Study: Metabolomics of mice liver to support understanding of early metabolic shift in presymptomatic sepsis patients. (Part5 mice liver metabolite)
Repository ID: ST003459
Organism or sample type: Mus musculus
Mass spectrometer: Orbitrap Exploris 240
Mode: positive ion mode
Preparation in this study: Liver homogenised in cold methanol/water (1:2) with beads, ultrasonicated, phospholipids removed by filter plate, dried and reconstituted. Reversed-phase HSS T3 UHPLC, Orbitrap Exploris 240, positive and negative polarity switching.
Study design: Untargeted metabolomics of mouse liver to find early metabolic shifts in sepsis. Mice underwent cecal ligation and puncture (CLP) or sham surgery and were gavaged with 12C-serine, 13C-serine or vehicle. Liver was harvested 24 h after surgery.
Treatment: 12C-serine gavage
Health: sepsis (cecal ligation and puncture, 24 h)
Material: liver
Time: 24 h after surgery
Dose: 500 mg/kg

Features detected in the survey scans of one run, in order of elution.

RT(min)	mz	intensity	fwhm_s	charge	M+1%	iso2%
5.18	219.086	8.8e4	3	-	-	-
5.18	201.076	6.7e4	3	-	-	-
5.18	85.028	6.0e4	4	-	-	-
5.19	243.183	4.9e5	2	-	-	-
5.19	166.050	3.2e5	3	-	-	-
5.19	236.128	3.0e5	9	1	13	-
5.19	485.358	2.0e5	2	-	-	-
5.19	291.049	2.0e5	3	-	-	-
5.19	271.092	1.6e5	3	-	-	-
5.19	332.041	9.1e4	3	-	-	-
5.20	99.044	3.0e5	4	-	-	-
5.21	115.075	9.4e4	35	-	-	-
5.22	244.191	3.2e5	3	-	-	-
5.22	310.140	1.1e5	3	-	-	-
5.25	189.123	4.5e5	3	-	-	-
5.25	548.803	1.9e5	3	2	64	-
5.25	69.034	1.2e5	4	-	-	-
5.25	72.081	1.1e5	12	-	-	-
5.25	549.617	7.3e4	3	-	-	-
5.25	211.105	7.2e4	2	-	-	-
5.25	177.102	6.2e4	3	-	-	-
5.25	183.113	6.1e4	3	-	-	-
5.26	160.076	4.5e5	3	-	-	-
5.26	152.057	3.3e5	4	-	-	-
5.26	264.159	6.5e4	4	-	-	-
5.27	165.031	2.5e5	9	-	-	-
5.28	413.138	1.8e5	2	-	-	-
5.28	240.144	1.3e5	6	-	-	-
5.28	149.081	8.2e4	26	-	-	-
5.30	245.100	4.7e5	22	1	10	-
5.30	253.118	1.3e5	3	-	-	-
5.30	131.070	1.2e5	9	-	-	-
5.30	359.240	1.1e5	5	-	-	-
5.31	80.049	6.9e5	8	-	-	-
5.31	235.111	1.5e5	3	-	-	-
5.32	217.155	3.7e5	3	-	-	-
5.32	74.096	3.4e5	45	-	-	-
5.33	133.050	4.3e5	4	-	-	-
5.33	302.196	2.7e5	3	1	16	-
5.33	154.025	2.1e5	3	-	-	-
